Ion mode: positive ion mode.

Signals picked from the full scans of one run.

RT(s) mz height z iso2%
239 594.131 3.7e3 - -
239 788.605 2.7e3 - -
239 889.325 4.3e3 - -
239 177.955 4.0e3 - -
239 734.567 3.8e3 - -
239 126.989 3.5e3 - -
239 282.903 3.1e3 - -
240 714.370 4.5e3 - -
240 177.951 3.5e3 - -
241 806.556 4.7e3 - -
241 316.055 1.7e4 - -
241 188.919 1.1e4 - -
241 231.910 8.8e3 - -
241 273.955 7.3e3 - -
241 216.950 3.9e3 - -
241 126.993 3.4e3 - -
241 725.539 3.1e3 - -
241 832.589 3.1e3 - -
241 901.924 2.6e3 - -
242 724.523 3.9e3 - -
242 257.979 3.5e3 - -
242 787.597 4.6e3 - -
242 218.977 2.6e3 - -
243 810.598 6.2e3 1 -
243 808.580 3.5e3 - -
243 752.563 2.7e3 - -
243 786.598 6.8e3 - -
243 126.989 3.1e3 - -
244 836.371 2.8e3 - -
244 512.196 2.9e3 - -
244 366.140 4.1e3 - -
244 736.616 2.7e3 - -
245 918.438 2.9e3 - -
246 272.933 5.8e3 - -
246 808.581 4.7e3 - -
246 811.600 3.8e3 - -
246 703.566 3.0e3 - -
247 886.773 2.8e3 - -
248 296.117 6.1e3 - -
248 299.110 6.2e3 - -
248 788.617 3.0e3 - -
248 988.706 1.4e4 - -
248 830.549 4.7e3 - -
248 703.578 2.8e3 - -
248 399.770 2.7e3 - -
249 988.824 1.2e4 - -
249 990.822 7.0e3 - -
249 990.944 6.3e3 - -
249 990.055 4.0e3 - -
249 806.568 3.1e3 - -
249 784.585 3.0e3 - -
249 933.889 6.1e3 - -
249 989.878 4.8e3 - -
249 987.766 4.3e3 - -
249 783.571 4.0e3 - -
249 990.169 2.9e3 - -
249 992.292 3.8e3 - -
250 375.233 4.5e3 - -
250 992.055 3.4e3 - -
251 932.776 2.8e3 - -
252 213.145 4.6e3 - -
252 758.567 3.6e3 - -
252 759.576 2.9e3 - -
253 752.992 3.2e3 - -
253 218.974 2.6e3 - -
253 357.137 4.1e3 - -
253 266.174 5.5e3 - -
253 261.110 5.4e3 - -
254 272.933 6.7e3 - -
254 786.592 3.5e3 - -
255 307.181 3.3e3 - -
255 788.617 3.2e3 - -
255 218.974 2.8e3 - -
255 808.572 2.5e3 - -
255 851.949 1.0e4 - -
255 786.583 6.6e3 - -
256 929.312 1.4e4 - -
256 851.868 1.3e4 - -
256 627.538 2.6e3 - -
256 929.131 1.6e4 - -
256 851.786 1.4e4 - -
256 439.165 5.8e3 - -
256 231.907 5.2e3 - -
256 470.135 5.0e3 - -
256 472.134 4.1e3 - -
257 786.422 8.2e3 - -
257 88.022 2.7e3 - -
257 290.073 9.2e3 - -
258 202.216 8.6e3 - -
258 761.584 3.3e3 - -
258 929.586 2.8e3 - -
259 282.903 3.2e3 - -
260 218.974 2.8e3 - -
260 842.037 2.6e3 - -
260 918.400 4.7e3 - -
261 262.236 1.2e4 - -
261 199.184 1.0e4 - -
261 257.979 3.5e3 - -
261 271.063 2.8e3 - -
261 929.485 3.2e3 - -
262 760.582 7.0e3 - -
263 703.576 3.0e3 - -
263 786.599 2.8e3 - -
263 758.562 2.9e3 - -
264 245.135 3.5e3 - -
264 244.225 3.5e3 - -
264 218.977 2.8e3 - -
264 272.936 7.6e3 - -
264 229.142 3.1e3 - -
264 246.151 2.0e4 1 -
264 239.966 7.7e3 - -
264 163.076 3.1e3 - -
265 160.987 7.5e3 - -
265 216.101 4.6e3 - -
265 918.314 4.2e3 - -
265 229.139 3.0e3 - -
265 273.951 3.0e3 - -
265 218.974 2.8e3 - -
266 210.186 4.7e3 - -
266 126.990 4.1e3 - -
266 603.535 2.8e3 - -
267 782.556 4.0e3 - -
267 810.603 3.0e3 - -
267 282.907 3.1e3 - -
267 329.156 2.8e3 - -
268 219.899 3.4e3 - -
268 758.575 3.9e3 - -
269 177.954 4.1e3 - -
270 782.569 3.8e3 - -
270 257.979 3.5e3 - -
270 192.137 3.0e3 - -
271 188.920 1.5e4 - -
272 181.121 3.8e3 - -
272 266.094 2.8e3 - -
272 282.903 3.4e3 - -
272 786.593 2.7e3 - -
273 219.896 3.1e3 - -
274 557.219 1.1e4 1 -
274 552.265 2.6e3 - -
274 938.486 6.3e3 - -
274 758.567 3.6e3 - -
275 860.283 6.0e3 - -
275 782.563 3.2e3 - -
276 272.936 7.8e3 - -
276 287.173 8.7e3 - -
276 279.096 8.0e3 - -
276 627.533 3.8e3 - -
277 273.955 3.4e3 - -
277 399.767 3.0e3 - -
277 399.773 2.8e3 - -
277 367.135 6.4e3 - -
278 257.975 3.5e3 - -
278 250.177 1.0e4 - -
278 229.139 3.2e3 - -
279 237.002 5.0e3 - -
279 278.027 2.8e3 - -
280 279.092 1.1e4 1 -
280 301.075 4.8e3 - -
280 257.979 3.5e3 - -
280 216.950 2.8e3 - -
281 261.110 3.2e3 - -
281 282.903 3.5e3 - -
281 272.933 8.2e3 - -
282 271.188 1.1e4 - -
283 247.176 4.6e3 - -
283 259.124 4.0e3 - -
283 223.063 2.8e3 - -
284 292.153 1.9e4 1 -
284 229.142 3.1e3 - -
284 137.987 2.9e3 - -
284 703.569 2.6e3 - -
284 90.526 4.6e3 - -
285 245.917 2.6e3 - -
286 147.035 4.6e3 - -
286 605.550 4.2e3 - -
286 786.597 3.4e3 - -
286 278.027 3.0e3 - -
286 236.999 5.1e3 - -
286 255.010 3.4e3 - -
286 167.549 4.5e3 - -
287 359.291 4.4e3 - -
287 206.190 3.6e3 - -
287 260.166 6.4e3 - -
287 229.139 3.6e3 - -
288 231.907 6.4e3 - -
288 273.955 3.6e3 - -
288 790.556 2.7e3 - -
288 260.925 2.6e3 - -
289 215.092 5.3e3 - -
289 173.929 2.6e3 - -
290 353.157 1.0e4 - -
290 282.903 3.8e3 - -
290 249.918 2.8e3 - -
290 111.010 2.6e3 - -
290 208.943 6.4e3 - -
291 343.295 5.6e3 1 -
291 257.975 3.3e3 - -
292 365.276 9.3e3 1 -
292 240.232 6.4e3 - -
292 272.933 8.7e3 - -
292 255.157 3.9e3 - -
293 272.936 8.7e3 - -
293 229.139 3.4e3 - -
293 285.290 2.6e3 - -
293 350.139 3.9e3 - -
293 169.045 3.1e3 - -
294 256.263 3.6e3 - -
294 218.977 2.7e3 - -
294 761.587 4.3e3 - -
294 219.899 3.6e3 - -
295 256.954 3.8e3 - -
295 229.142 3.6e3 - -
295 301.286 3.4e3 - -
296 318.298 3.7e3 - -
296 272.936 8.4e3 - -
297 219.899 3.6e3 - -
297 218.974 2.7e3 - -
297 169.977 2.7e3 - -
298 344.219 7.8e3 - -
298 399.770 3.2e3 - -
298 761.579 3.0e3 - -
299 257.979 3.6e3 - -
299 273.958 3.4e3 - -
299 229.139 3.2e3 - -
299 358.229 2.9e3 - -
299 288.291 1.5e4 - -
299 385.306 5.6e3 - -
299 603.532 3.5e3 - -
300 177.951 4.0e3 - -
300 257.975 3.5e3 - -
300 255.010 3.1e3 - -
301 316.056 1.4e4 - -
301 188.918 1.1e4 - -
301 101.951 1.0e4 - -
301 318.877 1.0e4 - -
301 273.955 8.2e3 - -
301 100.112 5.3e3 - -
301 255.945 1.5e4 - -
301 158.961 1.1e4 - -
301 239.966 9.1e3 - -
301 126.102 3.0e3 - -
302 126.990 5.1e3 - -
302 272.257 1.0e4 1 -
302 254.246 7.0e3 - -
302 177.955 3.6e3 - -
302 56.966 2.9e3 - -
303 257.979 3.2e3 - -
303 255.010 3.1e3 - -
303 177.951 3.6e3 - -
306 443.229 4.4e3 - -
306 414.757 2.7e3 - -
306 537.204 1.9e4 1 -
306 535.205 1.8e4 - -
306 318.106 1.1e4 1 48
306 231.907 6.2e3 - -
307 82.014 6.7e3 - -
307 282.907 3.7e3 - -
307 229.142 3.0e3 - -
307 218.977 2.9e3 - -
307 257.979 3.3e3 - -
308 605.551 4.8e3 - -
308 256.954 3.8e3 - -
308 272.933 8.4e3 - -
309 254.249 1.1e4 1 -
309 214.252 1.2e4 - -
309 329.002 4.0e3 - -
310 348.989 6.4e3 - -
310 350.987 6.3e3 - -
310 327.008 3.6e3 - -
310 251.000 3.5e3 - -
310 257.975 3.5e3 - -
311 627.533 4.1e3 - -
311 327.178 5.2e3 - -
311 419.240 8.9e3 1 -
311 185.115 7.5e3 - -
312 480.353 1.1e4 1 -
312 256.299 7.5e3 - -
312 289.104 4.2e3 - -
312 177.955 3.9e3 - -
312 288.291 6.0e3 - -
312 229.142 3.2e3 - -
312 462.343 4.1e3 - -
312 168.024 3.9e3 - -
313 703.576 2.8e3 - -
313 229.139 3.4e3 - -
313 257.979 3.3e3 - -
313 228.267 5.5e3 - -
313 261.110 2.7e3 - -
313 173.929 2.6e3 - -
313 154.005 2.6e3 - -
314 344.278 4.9e3 - -
314 372.241 2.6e3 - -
314 231.907 6.1e3 - -
315 272.933 9.0e3 - -
316 177.951 3.5e3 - -
316 231.910 6.3e3 - -
316 238.216 6.5e3 - -
316 260.238 2.8e3 - -
317 219.896 3.5e3 - -
317 414.755 2.7e3 - -
317 839.658 7.5e3 - -
317 847.252 6.3e3 - -
317 847.652 3.0e3 - -
317 839.459 1.0e4 - -
317 839.666 9.0e3 - -
317 839.261 8.1e3 1 -
317 847.047 6.6e3 - -
317 839.862 6.5e3 - -
317 846.851 5.5e3 1 -
317 840.062 3.9e3 - -
317 282.903 3.9e3 - -
317 839.059 3.3e3 - -
317 843.853 2.9e3 - -
317 846.650 2.6e3 - -
317 847.451 4.4e3 - -
317 229.142 3.2e3 - -
319 273.951 2.9e3 - -
319 298.272 5.0e3 - -
320 237.002 4.4e3 - -
320 217.104 2.6e3 - -
320 209.191 3.5e3 - -
321 324.235 1.7e4 1 -
321 219.899 3.2e3 - -
321 168.027 5.2e3 - -
321 370.355 3.3e3 - -
321 242.285 2.6e3 - -
322 627.532 4.5e3 - -
322 255.013 2.8e3 - -
322 125.087 2.8e3 - -
322 257.975 3.3e3 - -
323 218.974 2.6e3 - -
323 126.994 5.4e3 - -
323 577.519 2.7e3 - -
323 273.955 3.2e3 - -
324 272.936 8.2e3 - -
324 786.607 2.8e3 - -
325 415.211 8.4e3 1 -
325 453.167 8.4e3 1 -
325 461.273 5.1e3 - -
325 514.314 3.9e3 1 -
325 217.104 3.0e3 - -
325 514.320 3.2e3 1 -
325 165.986 2.6e3 - -
325 255.010 2.8e3 - -
325 261.110 2.6e3 - -
326 268.264 5.5e3 - -
326 346.197 1.9e4 1 -
326 362.173 2.6e3 - -
327 325.139 1.7e4 1 -
327 307.129 1.6e4 1 -
327 159.076 1.6e4 - -
327 482.323 1.3e4 1 -
327 459.636 1.2e4 - -
327 230.122 1.1e4 2 -
327 521.217 1.0e4 1 -
327 475.445 4.3e3 - -
327 381.201 3.2e3 - -
327 230.119 8.6e3 2 -
327 247.112 4.8e3 - -
327 538.204 4.7e3 1 -
328 399.769 3.8e3 - -
328 229.139 3.3e3 - -
328 236.999 4.7e3 - -
328 168.024 4.2e3 - -
329 810.598 3.0e3 - -
329 337.235 6.2e3 - -
329 395.326 3.3e3 - -
329 293.208 7.3e3 1 -
330 468.308 3.7e3 - -
330 457.231 5.5e3 1 -
330 371.265 2.8e3 - -
331 88.953 1.8e4 - -
331 188.920 1.3e4 - -
331 316.052 9.7e3 - -
331 231.907 6.7e3 - -
331 77.038 3.7e3 - -
331 273.951 3.3e3 - -
331 539.209 1.3e4 1 -
331 239.966 9.1e3 - -
331 169.045 3.1e3 - -
331 257.979 3.0e3 - -
332 300.290 3.8e3 - -
332 282.277 2.7e3 - -
332 149.082 2.6e3 - -
332 258.281 6.2e3 - -
332 531.268 7.5e3 1 -
332 255.010 2.9e3 - -
333 272.200 1.6e4 1 -
333 273.955 3.1e3 - -
333 218.151 4.8e3 - -
333 256.168 4.3e3 - -
333 478.327 2.8e3 - -
333 344.875 2.7e3 - -
334 459.378 6.1e3 1 -
334 73.532 4.4e3 - -
335 603.534 4.3e3 - -
335 219.896 3.0e3 - -
335 272.936 9.0e3 - -
335 165.046 5.1e3 - -
335 455.383 8.4e3 1 -
